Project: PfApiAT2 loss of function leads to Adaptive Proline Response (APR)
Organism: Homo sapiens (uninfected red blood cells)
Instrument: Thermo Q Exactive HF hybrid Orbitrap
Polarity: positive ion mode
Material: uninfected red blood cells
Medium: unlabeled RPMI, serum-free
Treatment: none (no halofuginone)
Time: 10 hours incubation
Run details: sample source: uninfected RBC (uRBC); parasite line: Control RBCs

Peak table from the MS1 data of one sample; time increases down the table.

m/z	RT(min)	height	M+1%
758.050	13.88	3.2e5	-
722.427	13.88	3.2e5	-
631.375	13.88	2.7e5	-
722.713	13.88	2.6e5	-
688.363	13.88	1.8e6	-
722.523	13.88	5.5e5	-
752.895	13.88	5.3e5	-
793.156	13.88	5.3e5	-
794.368	13.88	3.5e5	-
718.950	13.88	3.3e5	-
759.298	13.88	3.2e5	-
686.636	13.88	2.8e5	-
658.697	13.89	1.2e6	-
796.789	13.89	1.2e6	-
720.712	13.89	4.9e5	-
755.546	13.89	3.8e5	-
792.312	13.89	3.0e5	-
687.092	13.89	2.7e5	-
722.570	13.89	2.7e5	-
720.429	13.89	1.2e6	-
756.400	13.89	1.2e6	-
721.669	13.89	1.0e6	-
798.315	13.89	5.8e5	-
718.476	13.89	5.2e5	-
686.543	13.89	5.0e5	-
799.419	13.89	4.8e5	-
757.800	13.89	4.6e5	-
718.998	13.89	4.6e5	-
754.095	13.89	4.2e5	-
795.052	13.89	3.7e5	-
798.206	13.89	3.2e5	-
796.155	13.90	1.0e6	-
796.209	13.90	8.9e5	-
755.595	13.90	4.4e5	-
758.199	13.90	3.6e5	-
718.712	13.90	7.7e5	-
687.728	13.90	7.2e5	-
798.103	13.90	6.9e5	-
756.749	13.90	6.5e5	-
718.570	13.90	6.3e5	-
718.616	13.90	5.2e5	-
756.698	13.90	5.2e5	-
794.894	13.90	5.1e5	-
753.696	13.90	4.8e5	-
685.903	13.90	4.3e5	-
755.396	13.90	4.1e5	-
792.208	13.90	3.7e5	-
752.945	13.90	3.0e5	-
793.999	13.91	5.2e5	-
755.646	13.91	5.0e5	82
658.915	13.91	4.8e5	-
722.143	13.91	4.6e5	-
793.047	13.91	4.0e5	-
739.852	13.91	3.6e5	-
686.723	13.91	3.3e5	-
756.898	13.91	5.5e5	-
755.748	13.91	5.1e5	114
795.415	13.91	4.9e5	-
686.316	13.91	3.7e5	69
756.647	13.91	7.7e5	-
631.293	13.91	5.8e5	-
794.046	13.91	5.6e5	-
719.094	13.91	5.5e5	-
795.997	13.91	3.8e5	-
797.733	13.91	3.8e5	-
757.997	13.91	3.5e5	-
797.893	13.91	3.4e5	-
796.419	13.92	8.6e5	-
722.475	13.92	4.4e5	-
793.418	13.92	3.8e5	-
760.045	13.92	3.2e5	-
717.625	13.92	3.1e5	-
793.895	13.92	2.5e5	-
687.816	13.92	7.9e5	-
796.104	13.92	7.1e5	-
757.749	13.92	6.5e5	-
758.551	13.92	5.3e5	-
794.155	13.92	5.2e5	-
753.295	13.92	4.9e5	-
797.679	13.92	4.1e5	-
687.360	13.92	3.8e5	-
719.188	13.93	6.2e5	-
754.196	13.93	6.0e5	47
720.667	13.93	5.3e5	-
798.367	13.93	5.0e5	-
757.948	13.93	4.5e5	-
795.899	13.93	2.4e5	-
722.429	13.93	4.9e5	-
722.380	13.93	4.4e5	-
719.045	13.93	4.0e5	-
658.959	13.93	3.5e5	-
756.799	13.93	2.9e5	-
756.201	13.93	2.7e5	-
796.261	13.94	1.1e6	-
754.446	13.94	5.1e5	77
687.590	13.94	4.7e5	-
796.629	13.94	4.3e5	-
753.547	13.94	3.8e5	-
685.191	13.94	2.5e5	-
718.662	13.94	2.5e5	-
757.048	13.94	1.8e6	-
688.819	13.94	1.1e6	-
755.000	13.94	5.8e5	-
720.286	13.94	4.6e5	-
794.419	13.94	4.4e5	-
721.715	13.94	3.8e5	-
689.500	13.94	3.1e5	-
799.210	13.95	4.9e5	-
720.476	13.95	4.5e5	-
792.363	13.95	4.2e5	-
793.310	13.95	4.2e5	-
798.051	13.95	3.2e5	-
759.345	13.95	2.4e5	-
797.367	13.95	2.5e6	-
722.333	13.95	6.8e5	-
631.083	13.95	6.0e5	-
631.167	13.95	4.4e5	-
797.946	13.95	4.3e5	-
686.000	13.95	3.5e5	-
797.633	13.95	3.3e5	-
717.806	13.95	2.7e5	-
658.871	13.95	8.1e5	-
753.849	13.95	3.0e5	-
685.772	13.95	2.6e5	-
757.699	13.96	1.0e6	-
756.400	13.96	8.2e5	-
798.155	13.96	7.1e5	-
794.943	13.96	6.4e5	36
722.523	13.96	6.4e5	-
793.789	13.96	5.0e5	-
793.840	13.96	4.8e5	-
722.479	13.96	4.8e5	-
657.958	13.96	3.0e5	-
788.757	13.96	2.8e5	-
795.106	13.96	2.5e5	-
754.252	13.96	2.6e5	-
721.048	13.97	1.5e6	-
720.569	13.97	7.3e5	-
751.340	13.97	5.9e5	-
795.418	13.97	5.4e5	-
796.098	13.97	3.7e5	-
791.626	13.97	2.7e5	-
688.273	13.97	8.8e5	-
794.046	13.97	5.1e5	-
722.949	13.97	4.2e5	-
718.952	13.97	4.2e5	-
753.497	13.97	4.2e5	-
757.848	13.97	3.7e5	-
755.399	13.97	3.1e5	-
796.050	13.97	3.0e5	-
757.998	13.97	2.6e5	-
796.366	13.98	6.4e5	-
795.263	13.98	4.9e5	-
796.206	13.98	4.2e5	-
752.400	13.98	3.9e5	-
788.859	13.98	3.8e5	-
795.999	13.98	3.2e5	-
606.000	13.98	4.7e5	-
752.290	13.98	3.2e5	-
758.347	13.99	7.4e5	-
756.695	13.99	6.7e5	-
798.524	13.99	5.6e5	-
794.575	13.99	4.9e5	-
755.198	13.99	4.1e5	-
793.733	13.99	2.8e5	-
797.473	13.99	1.0e6	-
686.637	13.99	3.5e5	-
758.698	13.99	3.5e5	-
689.406	13.99	3.0e5	-
756.848	13.99	2.9e5	-
758.750	13.99	2.7e5	-
756.595	13.99	6.0e5	-
631.335	13.99	5.2e5	-
718.568	13.99	3.5e5	-
795.157	13.99	3.3e5	-
723.140	13.99	3.0e5	-
755.746	13.99	2.9e5	-
798.050	14.00	4.4e5	-
794.208	14.00	4.3e5	-
794.997	14.00	3.3e5	-
687.906	14.00	3.1e5	-
797.523	14.00	8.4e5	-
756.552	14.00	7.4e5	-
687.682	14.00	4.5e5	-
754.248	14.00	4.0e5	112
722.047	14.00	3.9e5	-
631.209	14.00	3.6e5	-
798.683	14.00	3.4e5	-
795.634	14.00	2.6e5	-
717.049	14.00	2.5e5	-
759.947	14.00	2.4e5	-
794.786	14.01	8.1e5	-
758.150	14.01	6.1e5	48
796.103	14.01	5.3e5	-
689.502	14.01	3.9e5	47
685.862	14.01	3.8e5	-
793.995	14.01	3.5e5	-
720.095	14.01	2.8e5	-
753.246	14.01	2.8e5	-
753.643	14.01	2.5e5	105
795.047	14.01	4.6e5	-
631.166	14.01	4.4e5	-
719.284	14.01	4.0e5	-
754.348	14.01	3.9e5	-
795.521	14.01	3.6e5	-
657.785	14.01	3.6e5	-
797.627	14.01	3.1e5	-
756.192	14.01	2.7e5	-
720.713	14.02	5.4e5	-
795.417	14.02	5.2e5	-
794.365	14.02	4.2e5	-
793.941	14.02	3.9e5	-
797.683	14.02	3.8e5	-
631.377	14.02	3.2e5	-
753.447	14.02	3.2e5	-
631.418	14.02	5.1e5	-
754.546	14.02	4.7e5	-
688.910	14.02	2.8e5	-
721.667	14.03	7.2e5	-
758.447	14.03	6.8e5	-
758.298	14.03	5.8e5	-
799.313	14.03	3.9e5	-
760.047	14.03	3.4e5	-
755.497	14.03	2.6e5	-
722.521	14.03	2.5e5	-
796.365	14.03	7.3e5	-
798.366	14.03	6.6e5	-
719.190	14.03	5.8e5	-
689.453	14.03	5.8e5	-
758.498	14.03	5.3e5	-
796.154	14.03	5.0e5	-
722.380	14.03	4.4e5	-
754.396	14.03	4.2e5	-
719.568	14.03	4.0e5	69
793.890	14.03	3.7e5	-
721.858	14.03	3.1e5	-
658.914	14.03	2.6e5	-
658.783	14.03	5.0e5	-
757.798	14.03	3.3e5	-
718.519	14.03	3.0e5	62
721.997	14.03	2.9e5	168
799.049	14.03	2.7e5	-
717.856	14.03	2.5e5	-
796.787	14.04	1.1e6	-
722.142	14.04	3.9e5	-
758.098	14.04	2.8e5	-
796.260	14.04	7.7e5	-
794.682	14.04	5.9e5	-
799.946	14.04	5.2e5	-
798.420	14.04	4.0e5	-
789.058	14.04	3.3e5	-
756.248	14.04	3.3e5	-
794.268	14.04	3.0e5	-
689.680	14.04	2.8e5	-
751.295	14.04	2.5e5	-
789.007	14.04	2.5e5	-
718.664	14.05	3.4e5	-
756.300	14.05	3.2e5	-
721.716	14.05	3.0e5	-
754.347	14.05	2.8e5	-
788.703	14.05	2.6e5	-
720.760	14.05	4.0e5	-
793.208	14.05	3.2e5	-
689.270	14.05	3.1e5	-
686.090	14.05	2.5e5	-
798.155	14.06	5.7e5	43
720.523	14.06	5.2e5	-
793.101	14.06	4.1e5	-
799.525	14.06	4.1e5	-
687.729	14.06	4.0e5	-
755.050	14.06	3.4e5	-
794.469	14.06	3.1e5	-
759.897	14.06	2.5e5	-
798.208	14.07	5.4e5	-
798.526	14.07	4.5e5	-
788.959	14.07	4.4e5	-
751.388	14.07	3.7e5	-
794.051	14.07	3.4e5	-
631.127	14.07	2.6e5	-
658.652	14.07	7.5e5	-
658.479	14.07	5.9e5	-
755.098	14.07	5.7e5	-
796.208	14.07	5.0e5	-
793.156	14.07	4.4e5	-
688.907	14.07	3.2e5	-
797.997	14.07	2.8e5	-
756.998	14.08	9.6e5	-
798.311	14.08	6.1e5	-
722.571	14.08	3.8e5	-
799.419	14.08	3.7e5	-
720.619	14.08	3.6e5	-
758.843	14.08	3.1e5	-
793.840	14.08	2.9e5	-
685.962	14.08	2.5e5	-
722.474	14.08	4.2e5	-
796.050	14.08	3.9e5	-
759.995	14.08	3.6e5	-
723.282	14.08	3.0e5	-
631.419	14.08	3.0e5	-
794.101	14.08	3.0e5	-
798.102	14.09	4.6e5	-
688.864	14.09	3.8e5	-
753.543	14.09	3.1e5	-
721.806	14.09	2.9e5	-
792.994	14.09	2.7e5	-
793.418	14.09	2.5e5	-
755.649	14.09	2.5e5	-
758.550	14.09	6.9e5	-
722.284	14.09	6.5e5	-
719.330	14.09	3.5e5	-
754.247	14.09	3.2e5	-
788.806	14.09	3.2e5	-
752.343	14.09	3.1e5	-
797.894	14.09	2.9e5	-
720.468	14.09	2.6e5	-
214.100	14.09	2.5e5	-
797.627	14.09	2.5e5	-
721.619	14.10	4.5e5	-
794.365	14.10	3.7e5	-
793.939	14.10	2.6e5	-
720.903	14.10	2.5e5	-
718.377	14.10	2.4e5	-
796.311	14.10	6.4e5	-
796.365	14.10	4.9e5	-
720.951	14.10	3.1e5	-
722.092	14.10	3.0e5	-
756.246	14.10	2.8e5	-
799.834	14.10	2.6e5	-
718.618	14.10	2.5e5	-
688.636	14.11	9.0e5	-
798.262	14.11	5.0e5	-
797.942	14.11	3.6e5	-
798.052	14.11	3.2e5	-
792.312	14.11	3.2e5	-
793.993	14.11	3.1e5	-
795.155	14.11	2.8e5	-
759.196	14.11	2.7e5	-
799.097	14.11	2.6e5	-
721.526	14.11	6.0e5	-
756.447	14.11	5.0e5	-
788.856	14.11	3.5e5	-
721.999	14.11	3.3e5	-
794.467	14.11	3.0e5	-
631.169	14.12	3.4e5	-
795.100	14.12	3.2e5	-
788.655	14.12	2.7e5	-
718.472	14.12	2.7e5	-
758.147	14.12	5.2e5	-
798.416	14.12	4.6e5	-
760.047	14.12	3.7e5	-
794.895	14.12	3.1e5	-
789.106	14.12	2.7e5	-
751.341	14.12	2.5e5	-
720.477	14.12	3.8e5	-
751.196	14.12	3.7e5	-
753.646	14.12	3.6e5	-
751.387	14.12	3.3e5	-
759.346	14.12	2.8e5	-
753.894	14.12	2.7e5	-
721.714	14.12	2.7e5	101
718.426	14.12	2.6e5	-
658.827	14.13	3.8e5	-
756.949	14.13	3.7e5	-
756.291	14.13	3.6e5	-
717.326	14.13	3.3e5	-
756.694	14.13	2.9e5	-
794.574	14.13	2.5e5	-
722.191	14.13	4.0e5	-
722.571	14.13	3.9e5	-
754.448	14.13	2.9e5	-
798.366	14.13	2.6e5	-
758.647	14.14	4.0e5	-
721.952	14.14	3.2e5	-
720.384	14.14	2.8e5	-
797.629	14.14	3.7e5	-
717.283	14.15	3.3e5	-
757.696	14.15	3.3e5	-
754.489	14.15	2.9e5	-
758.248	14.15	5.0e5	-
214.081	14.15	4.9e5	-
717.099	14.15	3.4e5	-
751.533	14.15	3.0e5	-
758.948	14.15	2.6e5	-
720.572	14.16	3.7e5	-
751.148	14.16	3.4e5	-
755.044	14.16	3.1e5	-
688.408	14.16	5.4e5	-
788.706	14.16	4.9e5	-
789.008	14.16	3.5e5	-
751.292	14.16	2.7e5	-
798.524	14.16	2.7e5	-
721.904	14.16	2.5e5	-
756.449	14.17	3.3e5	66
798.578	14.17	2.7e5	-
214.100	14.17	2.6e5	-
723.092	14.17	2.6e5	94
788.756	14.17	4.4e5	-
757.998	14.17	4.1e5	105
658.784	14.17	3.6e5	-
754.344	14.17	3.5e5	-
